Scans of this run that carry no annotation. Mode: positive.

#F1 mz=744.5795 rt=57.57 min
184.0360;1.00,480.3467;0.02,504.3683;0.10,603.5444;0.26,684.5106;0.03

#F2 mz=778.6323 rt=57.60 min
293.3213;0.43,390.4003;0.95,411.3794;0.50,490.5898;0.23,539.0892;0.43,606.4294;0.32,637.7968;0.82,657.7788;0.36,719.4353;1.00,749.2048;0.49

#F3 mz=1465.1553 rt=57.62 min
718.6297;0.07,719.8340;0.06,720.6624;1.00,721.6473;0.30,734.6382;0.11,744.6476;0.67,745.5956;0.25,746.6266;0.14,758.6089;0.14,927.6516;0.10

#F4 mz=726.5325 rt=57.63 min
195.1122;0.60,286.2521;0.36,364.1829;0.83,480.6909;0.39,564.8270;0.82,589.1417;0.37,633.8160;0.31,681.7816;0.36,690.7058;0.29,708.8148;1.00

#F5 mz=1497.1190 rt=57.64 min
723.5847;0.23,764.6714;0.18,766.5757;0.16,777.7559;0.23,1125.1256;0.81,1126.1805;0.88,1127.0580;0.40,1137.5532;0.17,1138.5939;1.00,1139.4749;0.44

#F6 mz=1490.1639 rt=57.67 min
720.6441;0.28,744.6637;0.84,745.7029;0.35,746.6588;1.00,758.6420;0.15,760.6766;0.11,770.6595;0.19,927.8345;0.08,929.7975;0.06,1431.2058;0.05

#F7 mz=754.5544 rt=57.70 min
95.0844;0.13,121.0994;0.09,266.2805;0.12,267.2841;0.16,364.2565;0.15,365.2600;0.18,366.2623;0.10,389.2996;0.51,390.3028;1.00,391.3058;0.80

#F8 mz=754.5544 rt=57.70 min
328.2385;0.23,364.2444;1.00,365.2292;0.60,389.4356;0.72,391.3626;0.18,464.2074;0.26,538.7794;0.29,569.2506;0.17,695.5294;0.61,735.7045;0.20

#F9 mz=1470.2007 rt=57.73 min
124.9980;0.04,184.0706;1.00,185.0741;0.22,186.0748;0.11

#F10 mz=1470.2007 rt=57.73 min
720.6625;0.29,721.7451;0.79,722.6667;0.70,723.6727;0.49,736.8002;0.18,746.6815;0.24,747.6464;0.68,748.6595;1.00,749.6955;0.57,750.6555;0.18

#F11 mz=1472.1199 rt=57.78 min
721.5947;0.65,722.6378;0.98,723.5996;0.67,724.8211;0.33,735.8168;0.24,747.6616;0.41,748.6258;0.62,749.6989;1.00,750.7322;0.60,762.5004;0.35

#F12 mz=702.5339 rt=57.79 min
95.0843;0.20,97.1000;0.12,109.0998;0.13,121.0995;0.11,135.1149;0.11,149.1303;0.07,266.2803;0.30,313.2693;0.28,339.2845;1.00,364.2561;0.16

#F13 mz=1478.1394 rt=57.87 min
720.6469;0.51,732.6581;1.00,745.6707;0.16,746.7487;0.46,758.6798;0.47,760.7205;0.32,870.8081;0.14,929.7628;0.12,1418.1437;0.30,1419.0597;0.13

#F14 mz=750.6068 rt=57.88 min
124.9983;0.03,184.0708;1.00,185.0743;0.43,186.0750;0.44,187.0785;0.10,188.0797;0.02

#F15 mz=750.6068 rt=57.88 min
184.0583;1.00,185.0602;0.57,186.0672;0.53,187.1530;0.11,361.2496;0.06,510.5983;0.04,512.1406;0.05,512.7837;0.04,626.4443;0.04,692.5908;0.03

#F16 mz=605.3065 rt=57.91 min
159.0783;0.10,213.1607;0.12,215.1400;0.27,223.0487;0.25,271.2019;0.56,279.1107;1.00,297.1212;0.15,335.1728;0.42,343.0815;0.10,605.3067;0.47

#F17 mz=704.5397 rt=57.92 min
184.0706;0.43,266.2805;0.08,267.2833;0.07,314.2729;0.08,339.2846;0.57,340.2880;1.00,341.2913;0.64,364.2563;0.10,365.2597;0.13,366.2624;0.08

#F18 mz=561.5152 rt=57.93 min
93.0687;0.54,95.0843;1.00,97.0636;0.49,97.1000;0.35,107.0841;0.42,109.0997;0.53,121.0995;0.59,123.1152;0.22,135.1149;0.42,279.2643;0.74

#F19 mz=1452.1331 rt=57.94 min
627.0209;0.11,706.6492;0.59,718.7027;0.16,720.7347;0.47,732.7324;0.61,746.6990;1.00,871.5995;0.12,930.4790;0.27,1357.9927;0.12,1441.1541;0.23

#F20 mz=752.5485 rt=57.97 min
266.3168;0.03,363.3871;0.04,364.2911;1.00,389.3364;0.43,390.2657;0.13,392.3206;0.04,734.6284;0.19

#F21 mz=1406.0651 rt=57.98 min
281.8598;0.10,340.3773;0.10,365.4400;0.20,562.6865;0.20,702.3607;0.12,703.6533;0.86,728.5284;0.08,802.4060;0.25,925.9906;0.36,1153.4209;1.00

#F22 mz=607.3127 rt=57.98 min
223.0487;0.18,224.0521;0.18,279.1107;0.67,280.1142;0.86,281.1165;0.47,297.1208;0.11,298.1245;0.15,344.0838;0.09,495.1868;0.09,607.3132;1.00

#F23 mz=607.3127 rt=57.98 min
272.2247;0.22,279.0453;0.30,280.0520;0.43,281.0681;0.22,335.1545;0.32,336.1509;0.57,337.1539;0.53,495.3010;0.43,550.3237;0.27,551.2540;1.00

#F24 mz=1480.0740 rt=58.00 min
720.6279;0.62,732.6979;0.26,733.6835;0.38,734.6439;0.57,746.6777;1.00,747.6478;0.62,748.6753;0.23,760.6683;0.61,761.7727;0.16,774.7062;0.12

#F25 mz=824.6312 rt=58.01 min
184.0345;1.00,185.0359;0.22,186.1360;0.06,262.1124;0.15,509.5405;0.03,639.7363;0.03,644.8068;0.09,765.7043;0.07

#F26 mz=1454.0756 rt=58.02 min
708.8184;0.10,721.5818;0.64,734.7539;0.18,735.5428;0.80,753.9781;0.26,754.6851;1.00,904.7815;0.49,975.8752;0.41,1232.3237;0.13,1318.8323;0.10

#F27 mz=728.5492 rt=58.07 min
95.0844;0.18,97.1001;0.11,107.0843;0.05,109.0999;0.11,121.0997;0.13,135.1151;0.12,149.1304;0.07,292.2960;0.27,339.2849;1.00,390.2720;0.16

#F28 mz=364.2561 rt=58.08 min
122.1648;0.03,266.2552;1.00,289.3122;0.02

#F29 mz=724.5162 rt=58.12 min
120.9646;0.66,164.0061;0.74,184.0707;1.00,185.0743;0.36,186.0749;0.32,279.2645;0.38,441.2317;0.28,561.5157;0.17,583.4970;0.19,681.4731;0.44

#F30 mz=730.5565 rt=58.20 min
184.0706;0.40,292.2964;0.02,293.2993;0.03,339.2846;0.62,340.2879;1.00,341.2912;0.57,390.2715;0.10,391.2749;0.17,392.2771;0.11,712.5422;0.02

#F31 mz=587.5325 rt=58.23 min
93.0687;0.35,95.0844;1.00,97.0636;0.23,97.1000;0.29,107.0841;0.32,109.0998;0.71,119.0839;0.23,121.0995;0.58,123.1152;0.25,135.1148;0.38

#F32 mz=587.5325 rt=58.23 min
261.2653;0.09,265.2002;0.15,271.1668;0.10,287.2326;0.36,305.3124;1.00,431.5068;0.09,513.5843;0.09,551.5829;0.21,569.4769;0.88,570.3771;0.38

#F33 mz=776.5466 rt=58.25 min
124.9982;0.04,184.0707;1.00,185.0744;0.35,186.0750;0.35,187.0786;0.05,211.8742;0.03,223.9155;0.03,294.3112;0.04,385.2681;0.24,392.2841;0.04

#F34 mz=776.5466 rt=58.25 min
184.1378;0.06,185.0496;0.02,385.3035;0.35,392.3059;1.00,392.9090;0.04,591.6901;0.09,758.6079;0.18

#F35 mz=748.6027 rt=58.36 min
184.0387;1.00,185.0022;0.30,186.1098;0.11

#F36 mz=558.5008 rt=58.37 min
305.2563;0.14,308.0793;0.15,312.3530;1.00,361.4340;0.82,419.0913;0.16,499.3473;0.49,544.0956;0.61

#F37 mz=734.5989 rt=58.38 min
184.1070;0.04,294.3381;1.00,295.3221;0.04,296.3530;0.06,448.3621;0.04,588.6628;0.03,589.7538;0.06,611.6713;0.11,691.6600;0.04,734.5980;0.95

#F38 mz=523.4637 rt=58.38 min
95.0844;1.00,97.1000;0.21,109.0998;0.64,111.1155;0.13,123.1153;0.33,137.1306;0.14,151.1463;0.04,211.2024;0.12,239.2339;0.06,523.4650;0.23

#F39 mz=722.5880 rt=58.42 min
184.0555;1.00,185.1279;0.18,483.0970;0.06,495.1837;0.08,565.5474;0.15,598.7822;0.25,640.9047;0.03,690.9114;0.08,705.8014;0.25

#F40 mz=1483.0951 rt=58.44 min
720.7913;0.36,721.7398;0.57,722.7964;0.35,735.7262;1.00,736.6929;0.26,737.7998;0.24,747.8398;0.77,748.7550;0.42,762.1294;0.49,763.5870;0.56

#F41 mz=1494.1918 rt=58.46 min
720.6330;0.09,721.6453;0.10,746.6792;0.82,747.6486;1.00,748.6562;0.23,760.6908;0.13,761.6844;0.16,772.6703;0.08,773.6631;0.10,930.7406;0.09

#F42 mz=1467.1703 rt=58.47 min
720.5691;0.83,721.6171;0.37,734.6058;0.15,735.5698;0.07,746.6238;1.00,747.6139;0.46,760.5859;0.18,761.6985;0.10,903.6805;0.07,929.5717;0.07

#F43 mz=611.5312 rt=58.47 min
93.0687;0.29,95.0843;0.54,97.0635;0.26,97.1000;0.22,109.1000;0.30,119.0837;0.22,121.0995;0.36,135.1150;0.21,307.2950;1.00,611.5280;0.44

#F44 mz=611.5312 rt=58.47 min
203.2160;0.09,267.1909;0.07,269.2974;0.19,285.1689;0.17,305.2685;0.09,307.2726;1.00,519.5181;0.19,537.5542;0.11,575.5975;0.06,593.5448;0.30

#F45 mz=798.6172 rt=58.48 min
184.0201;1.00,185.0203;0.30,186.0735;0.08,591.5702;0.03,657.6348;0.11,675.5278;0.03,739.4576;0.04,755.5312;0.12,780.8457;0.02

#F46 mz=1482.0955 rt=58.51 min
720.7054;0.71,721.7509;0.40,734.6700;0.68,735.6541;1.00,746.6563;0.65,747.6462;0.97,748.7533;0.32,752.6638;0.33,760.7250;0.37,761.6514;0.47

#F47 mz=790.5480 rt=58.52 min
345.0840;0.40,524.2972;0.31,526.2081;1.00,603.5643;0.77,605.7119;0.31,658.5437;0.79,667.5642;0.79,731.6744;0.86,747.4758;0.63,775.5209;0.35

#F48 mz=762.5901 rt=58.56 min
184.1396;1.00,185.0842;0.04,295.3019;0.04,478.4839;0.07,506.3919;0.05,524.9227;0.06,600.3473;0.05,638.7192;0.14,667.5992;0.07,719.5597;0.05

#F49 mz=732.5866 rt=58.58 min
463.4566;0.06,464.3101;0.37,586.3090;0.03,587.7650;0.04,609.5125;0.12,612.4828;0.15,633.6405;0.20,634.5652;1.00,713.4971;0.04,732.5771;0.04

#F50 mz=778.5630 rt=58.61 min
91.0532;0.11,93.0687;0.11,95.0844;0.15,107.0842;0.10,119.0840;0.14,121.0997;0.10,294.3117;0.19,361.2693;0.25,387.2846;1.00,392.2871;0.23

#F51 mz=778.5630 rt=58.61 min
361.3643;0.10,364.2815;0.06,387.3540;0.38,389.3285;0.05,390.2559;0.10,392.2819;1.00,415.3974;0.03,418.3069;0.52,637.6640;0.14,760.6085;0.33

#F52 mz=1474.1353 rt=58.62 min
502.7846;0.19,605.5891;0.25,720.8037;0.27,728.7810;0.19,730.6476;0.19,746.5280;1.00,747.2644;0.26,752.7201;0.15,753.6716;0.17,772.6603;0.22

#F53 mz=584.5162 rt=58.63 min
95.0845;0.25,109.1002;0.10,123.1153;0.13,135.1151;0.09,285.2385;1.00,311.2535;0.21,313.2682;0.27,339.2845;0.80,549.4800;0.39,566.5482;0.09

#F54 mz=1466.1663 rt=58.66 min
719.7769;0.12,720.6434;0.84,721.6841;0.06,734.5598;0.20,746.6288;1.00,747.6787;0.10,748.6783;0.04,760.6982;0.13,903.7534;0.09,929.8204;0.07

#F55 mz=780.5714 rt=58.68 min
262.2428;0.08,394.1925;0.09,588.6625;0.08,597.5806;0.08,600.6273;0.85,602.6088;0.17,618.6404;0.35,639.7151;0.10,721.6296;1.00,762.7579;0.11

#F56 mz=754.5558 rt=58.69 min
119.0841;0.26,203.1768;0.23,295.3153;0.27,361.2693;0.62,362.2724;1.00,363.2754;0.62,365.2994;0.24,392.2871;0.27,393.2908;0.42,394.2924;0.23

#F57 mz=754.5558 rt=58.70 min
361.2897;0.17,362.2475;0.26,363.2695;0.15,390.2524;0.07,392.2889;0.74,393.2986;1.00,394.2880;0.50,613.5250;0.14,735.6110;0.12,736.5776;0.31

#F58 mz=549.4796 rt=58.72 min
93.0687;0.15,95.0844;1.00,97.0999;0.35,107.0842;0.14,109.0998;0.59,111.1154;0.15,121.0995;0.37,123.1152;0.26,135.1149;0.32,149.1304;0.14

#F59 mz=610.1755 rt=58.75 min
149.0428;0.16,221.0813;0.28,239.0916;0.13,281.0474;0.15,285.0060;0.26,299.0576;0.18,355.0652;1.00,400.9792;0.11,415.0311;0.09,418.9895;0.06

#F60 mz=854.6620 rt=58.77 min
184.0224;0.34,306.0944;0.34,565.7311;0.25,586.5439;0.57,600.2155;0.38,649.1298;0.18,672.2404;0.38,687.5601;0.26,795.5471;1.00,810.5752;0.48

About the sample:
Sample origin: Homo sapiens
Acquired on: LTQ Orbitrap Velos
This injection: time: 48 h; extract: MPLEx chloroform/methanol, organic phase (lipids); material: cultured lung cells, lipid extract; method: lipidomics LC-MS/MS, positive mode, C18 column, LTQ Orbitrap Velos; treatment: mock infection; strain: Calu-3
Project: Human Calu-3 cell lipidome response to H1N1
